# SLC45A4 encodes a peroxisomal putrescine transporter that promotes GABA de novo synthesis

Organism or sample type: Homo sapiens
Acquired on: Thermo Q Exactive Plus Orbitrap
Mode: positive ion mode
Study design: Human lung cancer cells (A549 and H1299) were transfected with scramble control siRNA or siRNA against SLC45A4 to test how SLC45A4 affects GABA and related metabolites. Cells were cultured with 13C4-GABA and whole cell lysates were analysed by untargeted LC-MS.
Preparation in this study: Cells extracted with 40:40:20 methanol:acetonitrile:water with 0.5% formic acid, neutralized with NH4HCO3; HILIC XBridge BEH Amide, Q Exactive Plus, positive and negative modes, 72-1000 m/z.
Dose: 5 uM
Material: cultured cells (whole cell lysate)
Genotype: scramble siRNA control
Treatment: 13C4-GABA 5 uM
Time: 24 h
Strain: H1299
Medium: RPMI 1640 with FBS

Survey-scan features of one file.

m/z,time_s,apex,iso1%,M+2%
87.092,5,1.7e6,4,-
115.123,5,3.8e5,-,-
265.955,8,3.1e5,-,-
721.505,71,5.5e5,52,14
449.336,71,3.5e5,27,-
680.479,71,1.2e6,47,12
628.193,71,3.6e5,55,39
413.265,72,1.6e6,26,4
436.341,72,1.0e6,30,5
663.452,72,4.8e5,-,-
708.510,72,4.6e5,51,14
702.212,72,3.1e5,63,47
554.175,72,3.8e5,44,32
391.283,73,6.8e6,26,-
444.379,73,5.8e5,22,-
431.383,73,4.8e5,-,-
244.190,73,4.0e5,14,-
226.180,74,9.0e5,14,-
228.195,74,8.2e5,16,-
408.307,74,6.9e5,24,-
421.316,75,2.5e6,-,-
376.258,75,1.7e6,22,-
393.285,76,1.2e7,23,3
398.240,76,1.5e6,21,-
422.320,76,6.3e5,15,-
360.361,77,5.9e5,35,-
858.595,77,3.1e5,53,-
434.312,78,1.1e6,23,-
833.586,78,7.9e5,-,-
332.330,78,4.0e6,25,-
862.629,78,6.4e5,63,-
830.565,78,6.1e5,47,-
536.164,78,4.5e5,-,-
610.183,78,3.9e5,55,39
806.566,78,2.1e6,54,-
834.598,78,1.4e6,53,-
836.613,78,1.8e6,52,-
780.550,78,1.7e6,53,-
832.582,78,1.5e6,-,-
768.587,78,9.3e5,45,-
794.602,78,6.4e5,44,-
804.550,78,6.0e5,62,-
752.556,78,5.1e5,-,-
815.633,78,4.0e5,-,-
792.587,78,4.0e5,-,-
748.525,78,3.7e5,-,-
790.535,78,3.4e5,50,-
700.571,78,3.2e5,40,-
860.613,78,3.1e5,61,-
741.524,78,3.1e5,-,-
784.582,79,6.8e6,46,-
808.582,79,6.2e6,51,-
810.597,79,4.7e6,47,-
750.540,79,5.6e5,48,-
747.607,79,5.4e5,23,-
766.569,79,4.2e5,-,-
792.550,79,4.2e5,58,-
782.566,79,8.1e6,50,-
304.299,79,3.6e6,23,2
768.550,79,2.2e6,48,-
774.598,79,1.3e6,42,10
838.628,79,1.0e6,51,18
724.526,79,9.2e5,51,16
864.645,79,7.7e5,53,-
796.580,79,5.0e5,55,-
742.535,79,4.2e5,54,-
796.618,79,3.3e5,57,-
760.583,79,3.8e7,46,12
786.598,79,1.9e7,48,27
758.567,79,1.3e7,46,-
744.552,79,1.9e6,48,-
730.537,79,1.6e6,44,-
766.535,79,1.4e6,52,-
756.552,79,1.3e6,50,-
814.629,79,8.4e5,-,-
740.521,79,6.8e5,-,-
794.565,79,5.8e5,69,-
800.613,79,4.2e5,57,19
770.602,79,3.0e5,57,-
732.552,80,1.5e7,45,23
746.567,80,2.8e6,45,13
772.583,80,1.7e6,50,-
754.534,80,1.4e6,48,-
746.603,80,1.1e6,-,-
718.536,80,9.6e5,44,-
744.588,80,8.0e5,49,-
718.572,80,7.0e5,51,-
716.520,80,5.2e5,40,-
720.551,80,5.1e5,46,-
728.519,80,3.9e5,-,-
720.587,80,3.5e5,48,-
706.536,80,3.3e6,42,12
704.521,80,1.2e6,42,-
678.505,80,4.9e5,41,11
300.289,82,3.9e5,21,-
818.636,82,3.9e5,-,-
327.349,82,2.9e6,47,-
703.573,82,1.7e6,42,12
399.769,83,3.7e5,47,-
199.039,83,7.3e5,7,-
496.339,83,3.1e5,20,-
240.180,84,3.1e5,-,-
215.125,85,5.7e5,12,-
122.081,85,4.0e5,-,-
344.984,86,1.7e6,9,-
339.017,86,8.0e5,12,5
222.004,86,9.4e6,7,1
262.981,86,6.4e6,7,-
185.021,86,8.1e5,8,-
206.077,86,3.4e5,-,-
256.964,86,3.1e5,-,-
140.002,87,1.5e7,4,-
203.223,87,1.8e6,11,-
129.138,87,8.1e5,-,-
112.112,87,3.6e5,-,-
143.994,87,3.2e5,-,-
146.165,87,1.6e7,8,-
115.117,87,4.5e5,-,-
297.990,88,1.8e6,-,-
420.970,88,1.2e6,-,-
379.993,88,6.6e5,-,-
426.987,88,4.7e5,-,-
323.039,88,3.5e5,-,-
217.104,88,5.9e5,9,-
206.027,89,9.8e5,-,-
166.667,89,9.4e5,22,-
173.078,89,8.9e5,-,-
502.973,89,3.7e5,17,-
241.049,89,4.9e6,-,-
329.006,89,3.1e5,-,-
218.033,89,7.9e5,-,-
247.003,90,1.0e6,13,-
200.023,90,1.1e7,7,1
165.051,90,6.3e6,12,14
180.978,90,5.7e6,-,-
338.967,90,1.7e6,9,-
158.012,90,1.6e6,-,-
184.045,90,1.2e6,-,-
98.976,90,1.1e6,-,-
198.989,90,6.6e5,-,-
302.973,90,3.8e5,-,-
404.992,90,3.4e5,24,-
158.996,90,7.1e5,-,-
100.112,90,6.8e5,-,-
242.052,90,4.6e5,-,-
322.989,90,3.4e5,19,-
124.024,91,5.3e5,-,-
282.013,91,3.2e5,-,-
175.001,92,6.2e5,-,-
260.043,92,6.0e5,-,-
225.071,93,8.1e5,-,-
144.982,96,1.2e6,5,47
111.092,103,3.9e5,-,-
554.904,111,3.3e5,20,-
163.075,119,6.9e5,-,-
115.123,120,3.1e5,-,-
107.967,122,3.9e5,-,-
184.003,122,3.4e5,-,-
193.143,123,7.6e5,10,-
360.180,123,7.2e5,21,-
388.211,123,4.7e5,26,-
343.153,123,3.8e5,-,-
228.195,123,3.4e5,15,-
406.279,123,1.8e6,22,3
206.991,123,7.2e5,14,67
238.201,123,5.3e5,11,-
322.185,123,3.9e5,16,-
288.289,123,3.6e5,19,-
210.170,123,3.4e5,-,-
114.091,123,3.5e6,6,-
251.185,123,6.9e5,14,-
239.127,123,6.6e5,14,-
277.128,123,5.4e5,13,-
361.221,124,1.5e6,20,-
204.995,124,1.3e6,-,-
294.154,124,3.4e5,14,-
378.248,124,2.3e6,22,3
332.330,125,1.5e6,25,8
768.587,125,4.7e5,58,-
228.232,125,3.1e5,-,-
304.299,126,1.7e6,22,-
524.370,126,7.6e5,32,-
766.535,126,7.5e5,57,-
130.159,126,7.1e5,-,-
718.572,126,6.2e5,41,-
200.200,126,5.7e5,15,-
724.526,126,5.3e5,44,13
720.551,126,4.5e5,43,-
678.505,126,3.8e5,40,-
760.583,126,3.0e7,46,13
327.349,126,2.4e7,47,-
786.598,126,1.4e7,49,-
732.552,126,1.1e7,43,28
758.567,126,8.8e6,44,-
703.573,126,6.3e6,42,11
784.582,126,4.1e6,48,-
782.567,126,3.9e6,47,-
808.582,126,2.8e6,47,-
706.537,126,2.7e6,37,11
810.598,126,2.6e6,51,-
746.567,126,2.1e6,48,16
496.339,126,1.7e6,26,5
744.552,126,1.4e6,47,-
768.550,126,1.3e6,45,27
772.583,126,1.2e6,46,-
746.603,126,1.1e6,46,14
812.612,126,1.1e6,45,-
774.598,126,1.1e6,48,10
836.614,126,1.1e6,48,-
730.537,126,1.1e6,46,-
713.711,126,1.0e6,53,13
313.333,126,9.5e5,43,-
806.567,126,8.8e5,52,-
522.355,126,8.7e5,33,-
814.629,126,8.3e5,51,11
704.523,126,7.8e5,41,-
701.557,126,7.5e5,48,-
838.629,126,7.4e5,52,20
718.536,126,7.3e5,44,-
904.588,126,7.2e5,49,25
756.552,126,7.1e5,47,-
834.598,126,6.9e5,50,-
625.659,126,6.7e5,52,12
675.542,126,6.1e5,36,9
744.588,126,6.0e5,51,-
780.551,126,5.9e5,51,-
716.686,126,5.5e5,46,-
864.645,126,5.5e5,50,-
832.583,126,5.0e5,60,-
754.535,126,4.3e5,47,-
862.627,126,4.2e5,61,-
720.587,126,4.1e5,43,-
320.341,126,4.0e5,46,-
335.105,126,4.0e5,18,-
219.174,126,4.0e5,17,-
300.289,126,3.8e5,30,-
800.613,126,3.8e5,50,18
740.521,126,3.6e5,-,-
716.520,126,3.5e5,43,-
794.603,126,3.3e5,48,-
689.558,126,3.3e5,38,-
342.354,126,6.3e5,52,-
138.091,126,4.2e5,-,-
344.329,126,6.7e5,49,-
195.122,127,1.2e6,-,-
818.636,127,3.2e5,54,-
199.039,128,4.2e5,-,-
79.022,129,2.5e7,2,5
180.978,133,1.0e6,5,-
262.981,133,6.6e5,-,-
146.165,134,2.1e6,9,-
222.004,134,1.8e6,7,-
241.049,137,1.1e6,-,-
188.128,137,3.3e5,-,-
338.967,140,3.2e5,-,-
200.023,140,2.1e6,-,-
98.976,140,4.5e5,-,-
170.081,148,7.3e5,-,-
297.990,155,5.7e5,-,-
167.048,175,5.4e5,-,-
158.012,178,9.0e5,-,-
156.984,189,8.7e5,-,-
198.010,189,6.5e5,7,-
150.112,195,6.8e6,0,-
709.071,195,4.9e5,10,-
713.065,196,1.1e6,10,80
711.068,196,9.3e5,11,-
717.059,196,4.9e5,-,-
151.116,197,4.4e5,-,-
205.097,221,4.7e5,14,-
159.091,222,3.6e5,10,-
273.076,224,3.9e6,11,1
141.034,225,5.0e6,5,-
295.057,225,5.5e5,10,-
318.133,225,5.3e5,13,-
166.086,234,2.4e6,11,-
232.154,234,5.3e5,11,-
120.081,234,5.0e5,9,-
199.999,241,4.2e5,-,-
181.028,241,1.4e7,-,-
140.002,241,5.1e6,4,-
165.051,241,4.0e6,4,14
199.001,241,2.2e6,6,39
200.023,241,1.8e6,7,-
204.995,241,5.0e5,7,-
297.990,241,4.4e5,-,-
166.051,241,4.3e5,-,-
98.976,241,4.2e5,-,-
185.021,241,3.4e5,-,-
241.049,242,9.5e5,-,-
86.097,256,7.7e5,6,-
132.102,257,4.9e6,7,-
406.279,281,1.2e6,22,-
86.097,284,1.7e6,6,-
132.102,285,7.3e6,7,1
220.118,289,1.2e6,10,-
150.058,298,1.3e6,-,-
158.108,303,3.3e6,6,5
113.164,309,7.1e6,6,-
105.111,310,5.0e5,5,-
104.107,310,8.8e6,0,-
118.086,315,1.7e6,6,-
130.159,319,4.1e5,8,-
104.107,324,2.0e7,0,-
113.164,324,1.6e7,5,-
105.110,324,1.1e6,3,-
112.157,324,5.4e5,-,-
151.096,326,5.9e5,-,-
118.123,326,4.1e5,-,-
182.081,326,1.7e6,-,-
158.012,334,9.8e5,5,-
206.077,334,3.4e5,-,-
181.028,334,1.6e7,7,-
222.054,334,9.4e5,-,-
185.021,334,4.0e5,-,-
144.982,334,3.1e5,-,-
222.004,334,1.0e6,7,-
297.990,335,6.2e5,-,-
140.002,336,6.3e6,-,-
167.048,336,1.0e6,-,-
199.001,336,2.5e6,7,39
241.049,336,1.9e6,-,-
218.033,336,3.2e5,-,-
163.135,337,4.5e5,-,-
118.086,340,2.0e6,6,-
100.076,343,5.5e5,-,-
126.022,345,6.5e6,2,4
204.995,345,7.5e5,-,-
246.021,345,6.0e5,6,-
204.123,347,2.7e6,10,-
98.976,348,5.3e5,-,-
122.081,348,5.0e5,-,-
134.091,351,5.0e5,-,-
199.999,351,6.6e5,-,-
133.085,352,4.3e5,-,-
206.991,352,3.1e5,-,-
165.051,353,6.8e6,-,-
225.071,353,6.5e5,-,-
139.113,353,3.7e5,-,-
200.023,353,4.1e6,-,-
134.091,353,1.0e6,-,-
131.118,353,6.5e5,7,-
166.051,354,7.7e5,-,-
124.024,354,5.3e5,-,-
133.085,355,6.9e5,-,-
139.113,356,5.2e5,-,-
132.079,356,4.6e5,-,-
136.103,356,8.0e7,5,-
135.097,356,3.8e6,-,-
184.045,356,1.0e6,-,-
135.106,356,8.5e5,-,-
194.156,356,7.0e5,11,-
166.054,356,3.1e5,-,-
134.091,356,1.2e6,-,-
95.077,357,3.4e5,-,-
137.101,357,3.3e5,-,-
255.065,357,5.0e5,11,-
214.038,358,8.3e5,-,-
133.085,358,5.7e5,-,-
164.132,358,6.1e5,-,-
98.976,358,4.5e5,-,-
165.138,359,1.1e7,8,-
116.071,359,6.7e7,6,-
223.191,359,4.1e5,13,-
123.105,360,1.5e6,-,-
124.112,360,2.7e7,6,-
158.085,360,1.2e6,6,-
78.107,360,1.1e6,6,-
106.086,360,7.5e5,-,-
118.075,360,3.4e5,-,-
216.116,361,6.6e5,-,-
261.087,361,5.3e5,9,-
239.105,362,9.2e5,8,-
292.102,362,1.4e6,3,3
276.125,362,8.1e5,-,-
485.229,362,3.5e5,-,-
277.061,363,5.6e5,8,8
174.059,364,2.9e6,5,7
232.090,365,9.2e5,-,-
160.901,366,5.9e5,-,-
237.978,367,1.2e6,-,-
191.982,367,1.1e6,6,14
115.117,367,6.1e5,-,-
353.078,367,3.4e5,-,-
233.078,368,6.1e5,10,-
137.943,368,1.8e6,-,-
120.966,369,5.6e5,-,-
79.990,369,5.5e5,-,-
136.940,370,8.7e7,2,16
234.917,370,3.8e7,5,22
176.875,370,1.6e7,1,21
332.893,370,1.2e7,7,29
94.930,370,9.6e6,-,-
122.924,370,2.7e6,-,-
290.883,370,2.2e6,5,29
316.919,370,8.2e5,-,-
334.873,370,8.2e5,7,32
140.936,370,5.3e5,-,-
374.808,370,4.4e5,-,-
336.889,370,3.6e5,-,-
